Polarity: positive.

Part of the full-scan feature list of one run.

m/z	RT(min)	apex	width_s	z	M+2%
647.625	16.07	2.0e1	8	-	-
505.468	16.07	1.6e1	3	-	-
525.528	16.07	1.2e1	5	-	-
112.088	16.07	1.2e1	6	-	-
140.996	16.08	2.9e1	6	-	-
534.516	16.08	2.4e1	5	-	-
565.559	16.08	2.2e1	4	-	-
641.566	16.08	1.2e1	2	-	-
171.151	16.08	8.1e0	12	-	-
146.985	16.08	3.4e1	10	-	-
651.657	16.08	2.0e1	8	-	-
542.569	16.08	1.4e1	4	-	-
526.540	16.09	3.9e1	4	-	-
622.638	16.09	3.7e1	3	-	-
562.554	16.09	3.0e1	5	-	-
413.270	16.09	2.3e1	4	-	-
734.758	16.09	9.1e0	4	-	-
637.316	16.09	7.1e0	4	-	-
610.618	16.10	3.3e1	5	-	-
508.485	16.10	2.3e1	9	-	-
586.536	16.10	1.6e1	10	-	-
147.937	16.10	1.1e1	5	-	-
157.093	16.10	9.1e0	4	-	-
538.540	16.11	3.7e1	8	-	-
576.547	16.11	3.6e1	6	-	-
632.624	16.11	2.9e1	11	-	-
702.697	16.11	2.3e1	8	-	-
649.645	16.11	2.2e1	4	-	-
665.675	16.11	1.9e1	8	-	-
547.510	16.11	1.7e1	8	-	-
687.663	16.11	1.5e1	4	-	-
599.524	16.11	1.3e1	3	-	-
506.467	16.11	1.0e1	5	-	-
311.322	16.11	7.1e0	5	-	-
618.608	16.12	3.8e1	20	-	-
186.983	16.12	2.3e1	6	-	-
544.485	16.12	1.1e1	4	-	-
101.010	16.12	1.1e1	3	-	-
562.538	16.13	3.4e1	5	-	-
182.197	16.13	2.0e1	13	-	-
556.593	16.13	1.8e1	3	-	-
496.501	16.13	1.7e1	8	-	-
740.710	16.13	1.0e1	4	-	-
472.486	16.13	8.1e0	3	-	-
173.085	16.13	6.1e0	4	-	-
243.894	16.13	3.7e1	5	-	-
584.598	16.13	2.4e1	5	-	-
453.784	16.13	1.1e1	4	-	-
590.568	16.14	3.8e1	8	-	-
105.962	16.14	1.2e1	9	-	-
101.509	16.15	1.0e1	7	-	-
751.715	16.15	7.7e0	4	-	-
596.624	16.16	2.8e1	7	-	-
540.564	16.16	2.5e1	4	-	-
633.623	16.16	2.4e1	4	-	-
567.557	16.16	2.3e1	5	-	-
522.512	16.16	1.9e1	5	-	-
732.738	16.16	1.2e1	4	-	-
391.287	16.16	1.2e1	4	-	-
705.691	16.16	1.2e1	4	-	-
146.986	16.17	3.3e1	5	-	-
512.529	16.17	2.4e1	9	-	-
310.320	16.17	1.9e1	3	-	-
339.353	16.17	1.8e1	5	-	-
518.475	16.17	1.5e1	6	-	-
532.489	16.17	1.3e1	4	-	-
101.007	16.17	9.0e0	3	-	-
243.890	16.18	3.7e1	9	-	-
658.646	16.18	2.7e1	5	-	-
577.547	16.18	2.3e1	3	-	-
560.530	16.18	2.2e1	9	-	-
145.961	16.18	1.6e1	5	-	-
110.019	16.18	1.1e1	7	-	-
443.323	16.18	9.7e0	4	-	-
581.599	16.19	3.0e1	10	-	-
526.532	16.19	2.6e1	6	-	-
535.501	16.19	1.3e1	5	-	-
687.667	16.19	1.2e1	4	-	-
928.275	16.19	1.2e1	6	-	-
582.593	16.19	3.7e1	6	-	-
619.602	16.19	2.8e1	4	-	-
103.959	16.19	2.7e1	13	-	-
664.671	16.19	2.5e1	3	-	-
399.324	16.19	1.0e1	4	-	-
562.544	16.20	3.2e1	4	-	-
630.595	16.20	3.0e1	11	-	-
660.642	16.20	2.3e1	2	-	-
659.638	16.20	2.0e1	7	-	-
186.987	16.20	1.9e1	4	-	-
514.540	16.20	1.5e1	3	-	-
228.203	16.20	1.0e1	5	-	-
542.473	16.20	8.8e0	5	-	-
551.546	16.21	2.3e1	7	-	-
549.524	16.21	1.7e1	5	-	-
217.108	16.21	1.6e1	4	-	-
112.088	16.21	1.6e1	5	-	-
124.093	16.21	1.2e1	4	-	-
115.968	16.21	9.1e0	8	-	-
519.466	16.22	1.4e1	6	-	-
584.508	16.22	1.1e1	3	-	-
112.111	16.22	1.0e1	5	-	-
728.691	16.22	9.1e0	4	-	-
648.642	16.23	3.0e1	10	-	-
693.696	16.23	2.0e1	4	-	-
657.607	16.23	1.6e1	6	-	-
391.297	16.23	1.6e1	4	-	-
617.589	16.24	2.3e1	5	-	-
484.494	16.24	1.8e1	5	-	-
170.099	16.24	9.1e0	8	-	-
724.682	16.24	8.7e0	5	-	-
567.570	16.24	2.3e1	3	-	-
142.993	16.24	1.5e1	6	-	-
638.665	16.25	3.2e1	10	-	-
574.541	16.25	2.7e1	5	-	-
406.347	16.25	2.2e1	4	-	-
546.505	16.25	2.0e1	5	-	-
556.585	16.25	2.0e1	5	-	-
498.504	16.25	1.8e1	3	-	-
566.566	16.26	3.7e1	3	-	-
618.608	16.26	3.2e1	5	-	-
579.573	16.26	2.9e1	10	-	-
599.537	16.26	2.7e1	4	-	-
141.000	16.26	2.6e1	20	-	-
660.658	16.26	2.6e1	3	-	-
141.985	16.26	2.5e1	5	-	-
111.523	16.26	2.2e1	16	-	-
522.503	16.26	1.7e1	3	-	-
619.597	16.27	2.8e1	7	-	-
581.569	16.27	2.1e1	5	-	-
105.956	16.27	1.4e1	5	-	-
612.646	16.28	1.5e1	4	-	-
677.623	16.28	1.1e1	4	-	-
124.092	16.28	9.1e0	3	-	-
604.589	16.29	3.4e1	7	-	-
273.174	16.29	2.9e1	6	-	-
138.975	16.29	6.4e0	4	-	-
619.439	16.29	6.1e0	5	-	-
631.599	16.30	2.0e1	4	-	-
744.724	16.30	1.1e1	6	-	-
633.607	16.30	2.5e1	8	-	-
628.603	16.30	2.2e1	4	-	-
730.711	16.30	1.7e1	4	-	-
634.637	16.31	3.5e1	6	-	-
547.521	16.31	1.8e1	3	-	-
656.613	16.32	2.3e1	6	-	-
698.673	16.32	1.6e1	6	-	-
102.094	16.32	6.2e0	7	-	-
621.610	16.33	2.7e1	4	-	-
574.534	16.33	2.2e1	7	-	-
141.991	16.33	1.8e1	3	-	-
413.273	16.33	1.6e1	5	-	-
105.956	16.33	1.4e1	8	-	-
725.685	16.33	7.1e0	5	-	-
735.625	16.33	6.1e0	4	-	-
243.895	16.34	3.2e1	4	-	-
102.132	16.34	3.1e1	6	-	-
605.594	16.34	2.5e1	9	-	-
551.543	16.34	2.1e1	5	-	-
629.566	16.34	1.9e1	3	-	-
217.109	16.34	1.6e1	5	-	-
310.316	16.34	1.1e1	5	-	-
505.452	16.34	9.1e0	8	-	-
558.480	16.34	8.1e0	3	-	-
259.155	16.34	7.6e0	2	-	-
622.630	16.35	3.7e1	8	-	-
688.683	16.35	1.9e1	4	-	-
615.564	16.35	1.9e1	4	-	-
625.652	16.35	1.2e1	6	-	-
717.637	16.35	8.1e0	4	-	-
576.557	16.35	2.8e1	6	-	-
562.544	16.35	2.5e1	3	-	-
549.514	16.35	2.2e1	3	-	-
534.512	16.35	2.2e1	7	-	-
508.488	16.35	1.7e1	3	-	-
663.539	16.35	1.2e1	5	-	-
512.519	16.36	2.3e1	4	-	-
520.494	16.36	1.6e1	5	-	-
825.696	16.36	9.1e0	3	-	-
644.609	16.37	3.7e1	8	-	-
524.533	16.37	3.1e1	13	-	-
646.633	16.37	2.5e1	8	-	-
671.641	16.37	1.3e1	4	-	-
184.991	16.38	3.7e1	4	-	-
568.573	16.38	3.0e1	6	-	-
589.562	16.38	2.5e1	4	-	-
136.022	16.38	1.2e1	5	-	-
634.620	16.39	3.3e1	3	-	-
643.609	16.39	2.5e1	4	-	-
669.610	16.39	1.4e1	7	-	-
336.334	16.39	1.0e1	5	-	-
591.572	16.40	2.5e1	2	-	-
673.627	16.40	2.3e1	4	-	-
510.502	16.40	2.1e1	5	-	-
157.093	16.40	1.4e1	7	-	-
507.474	16.40	1.2e1	4	-	-
726.716	16.40	6.1e0	4	-	-
538.540	16.41	2.7e1	17	-	-
616.593	16.41	2.4e1	4	-	-
577.548	16.41	2.3e1	13	-	-
672.642	16.41	2.0e1	4	-	-
102.079	16.41	1.7e1	3	-	-
586.546	16.41	1.4e1	4	-	-
170.099	16.41	1.4e1	11	-	-
541.550	16.41	1.1e1	5	-	-
406.332	16.41	2.1e1	6	-	-
555.461	16.41	8.8e0	4	-	-
650.655	16.42	3.2e1	6	-	-
676.674	16.42	2.0e1	6	-	-
384.348	16.42	9.1e0	3	-	-
100.018	16.42	8.1e0	4	-	-
103.958	16.43	2.6e1	4	-	-
537.521	16.43	2.1e1	6	-	-
565.548	16.43	2.1e1	9	-	-
624.212	16.43	1.7e1	3	-	-
124.091	16.43	1.1e1	3	-	-
184.988	16.44	2.8e1	4	-	-
625.218	16.44	1.5e1	7	-	-
649.685	16.44	1.3e1	4	-	-
668.619	16.44	1.2e1	4	-	-
182.966	16.44	1.2e1	5	-	-
527.546	16.44	1.0e1	5	-	-
726.733	16.44	8.1e0	4	-	-
110.023	16.44	5.1e0	8	-	-
589.542	16.45	2.1e1	3	-	-
619.597	16.45	1.8e1	5	-	-
706.710	16.45	1.8e1	9	-	-
694.663	16.45	1.8e1	3	-	-
698.666	16.45	1.8e1	4	-	-
141.965	16.45	1.3e1	6	-	-
101.012	16.45	5.1e0	5	-	-
650.672	16.46	2.4e1	8	-	-
640.228	16.46	1.3e1	5	3	-
566.565	16.46	3.3e1	4	-	-
570.593	16.46	1.8e1	5	-	-
666.698	16.46	1.7e1	3	-	-
820.742	16.46	1.0e1	4	-	-
685.633	16.47	1.2e1	4	-	-
129.992	16.47	9.1e0	4	-	-
568.591	16.48	3.4e1	10	-	-
609.622	16.48	2.8e1	4	-	-
184.991	16.48	2.7e1	12	-	-
675.645	16.48	1.2e1	3	-	-
597.638	16.48	1.2e1	4	-	-
112.111	16.48	8.1e0	8	-	-
339.355	16.49	1.3e1	3	-	-
434.362	16.49	1.1e1	5	-	-
182.197	16.50	2.5e1	19	-	-
567.555	16.50	2.2e1	4	-	-
243.893	16.50	2.1e1	3	-	-
453.790	16.50	1.2e1	7	-	-
105.958	16.50	1.1e1	5	-	-
313.242	16.50	5.1e0	3	-	-
604.591	16.51	3.6e1	6	-	-
594.602	16.51	3.2e1	3	-	-
612.204	16.51	2.1e1	3	-	-
718.714	16.51	1.6e1	5	-	-
699.662	16.51	1.5e1	6	-	-
301.156	16.51	1.2e1	5	-	-
689.612	16.51	1.0e1	2	-	-
625.192	16.51	7.7e0	5	-	-
550.544	16.52	3.0e1	9	-	-
593.588	16.52	2.9e1	5	-	-
590.563	16.52	2.6e1	7	-	-
686.662	16.52	1.9e1	4	-	-
643.585	16.52	1.7e1	4	-	-
273.170	16.52	2.5e1	6	-	-
522.510	16.52	2.3e1	9	-	-
535.496	16.52	1.8e1	3	-	-
525.531	16.52	1.6e1	6	-	-
129.990	16.52	1.4e1	3	-	-
604.582	16.53	2.6e1	5	-	-
524.525	16.53	2.2e1	7	-	-
661.638	16.53	1.8e1	7	-	-
532.481	16.53	1.4e1	7	-	-
526.436	16.53	1.1e1	4	-	-
644.609	16.54	2.4e1	4	-	-
621.620	16.54	2.3e1	7	-	-
690.693	16.54	1.8e1	4	-	-
563.540	16.54	1.6e1	4	-	-
597.501	16.54	1.1e1	4	-	-
136.025	16.54	1.1e1	6	-	-
681.588	16.54	7.1e0	3	-	-
606.600	16.55	3.9e1	7	-	-
592.580	16.55	3.8e1	8	-	-
622.634	16.55	3.7e1	5	-	-
112.017	16.55	3.3e1	14	-	-
672.633	16.55	2.4e1	5	-	-
536.523	16.55	2.1e1	4	-	-
646.630	16.56	3.3e1	11	1	-
564.548	16.56	3.3e1	10	-	-
614.545	16.56	2.0e1	5	-	-
579.582	16.56	1.9e1	4	-	-
551.540	16.56	1.7e1	3	-	-
552.551	16.57	3.6e1	4	-	-
593.582	16.57	2.5e1	4	-	-
406.344	16.57	2.2e1	5	-	-
688.674	16.57	2.2e1	5	-	-
537.535	16.57	1.9e1	4	-	-
105.963	16.57	1.3e1	4	-	-
726.682	16.57	1.0e1	6	-	-
173.082	16.57	7.1e0	5	-	-
548.533	16.57	2.4e1	5	-	-
546.511	16.57	1.9e1	3	-	-
615.561	16.57	1.8e1	10	-	-
525.518	16.57	1.6e1	6	-	-
612.196	16.57	1.4e1	2	-	-
584.633	16.57	1.0e1	8	-	-
582.607	16.58	3.2e1	6	-	-
576.552	16.58	3.0e1	9	-	-
548.518	16.58	2.3e1	6	-	-
569.481	16.58	1.0e1	4	-	-
250.178	16.58	1.0e1	3	-	-
728.681	16.58	9.1e0	7	-	-
634.628	16.59	3.9e1	6	-	-
529.434	16.59	1.4e1	5	-	-
719.662	16.59	1.1e1	5	-	-
593.454	16.59	8.1e0	5	-	-
767.720	16.59	5.1e0	4	-	-
273.174	16.60	3.3e1	5	-	-
566.573	16.60	3.2e1	7	-	-
578.578	16.60	2.8e1	4	-	-
663.658	16.60	1.7e1	6	-	-
355.287	16.60	1.2e1	5	-	-
147.935	16.60	1.1e1	4	-	-
533.494	16.60	9.4e0	4	-	-
632.615	16.61	3.3e1	12	-	-
593.568	16.61	2.6e1	4	-	-
624.649	16.61	2.3e1	7	-	-
565.563	16.61	2.2e1	9	-	-
617.584	16.61	2.1e1	6	-	-
531.412	16.61	1.5e1	5	-	-
514.526	16.61	1.5e1	4	-	-
589.554	16.62	2.4e1	7	-	-
624.634	16.62	2.4e1	5	-	-
601.557	16.62	2.1e1	5	-	-
129.989	16.62	1.3e1	4	-	-
716.711	16.62	1.3e1	5	-	-
571.495	16.62	1.2e1	7	-	-
679.649	16.62	1.1e1	4	-	-
265.968	16.62	1.0e1	5	-	-
486.504	16.62	7.1e0	5	-	-
568.578	16.63	2.9e1	6	-	-
658.627	16.63	2.4e1	3	-	-
635.627	16.63	2.2e1	4	-	-
136.032	16.63	1.7e1	4	-	-
539.520	16.63	1.6e1	4	-	-
537.527	16.63	1.5e1	4	-	-
443.353	16.63	1.3e1	8	-	-
591.579	16.63	2.2e1	5	-	-
508.485	16.63	1.6e1	3	-	-
542.572	16.63	1.1e1	5	-	-
102.074	16.63	1.1e1	6	-	-
541.559	16.63	9.4e0	5	-	-
142.096	16.63	9.1e0	3	-	-
139.998	16.64	1.1e1	4	-	-
582.595	16.66	3.5e1	6	-	-
620.622	16.66	2.8e1	7	-	-
526.543	16.66	1.9e1	5	-	-
642.606	16.66	1.7e1	5	-	-
547.509	16.66	1.2e1	3	-	-
535.495	16.66	1.1e1	5	-	-
783.584	16.67	3.7e1	3	-	-
594.605	16.67	3.3e1	6	-	-
103.958	16.67	2.9e1	5	-	-
652.665	16.67	2.3e1	3	-	-
617.570	16.67	1.6e1	4	-	-
570.468	16.67	1.4e1	6	-	-
525.498	16.67	8.1e0	4	-	-
592.592	16.68	3.5e1	5	-	-
677.692	16.68	1.6e1	12	-	-
692.720	16.68	1.4e1	4	-	-
622.635	16.68	2.9e1	4	-	-
129.993	16.68	1.1e1	6	-	-
229.140	16.69	1.3e1	5	-	-
593.464	16.69	1.2e1	4	-	-
514.548	16.69	1.0e1	4	-	-
644.622	16.70	2.3e1	12	-	-
688.669	16.70	1.9e1	5	-	-
487.365	16.70	1.3e1	3	-	-
124.089	16.70	1.0e1	8	-	-
554.573	16.71	3.1e1	5	-	-
635.631	16.71	2.7e1	5	-	-
105.957	16.71	1.2e1	8	-	-
257.143	16.71	9.1e0	4	-	-
608.611	16.72	3.8e1	22	-	-
634.628	16.72	3.2e1	7	-	-
610.624	16.72	3.1e1	11	-	-
619.599	16.72	2.6e1	10	-	-
676.683	16.72	2.4e1	5	-	-
540.541	16.72	2.1e1	4	-	-
574.541	16.72	2.0e1	8	-	-
710.694	16.72	1.8e1	5	-	-
143.964	16.72	1.1e1	6	-	-
527.431	16.73	1.0e1	5	-	-
606.609	16.74	3.2e1	4	-	-
602.572	16.74	2.5e1	7	-	-
630.602	16.74	2.5e1	7	-	-
250.186	16.74	1.9e1	4	-	-
167.036	16.74	1.2e1	4	-	-
604.580	16.74	3.5e1	7	-	-
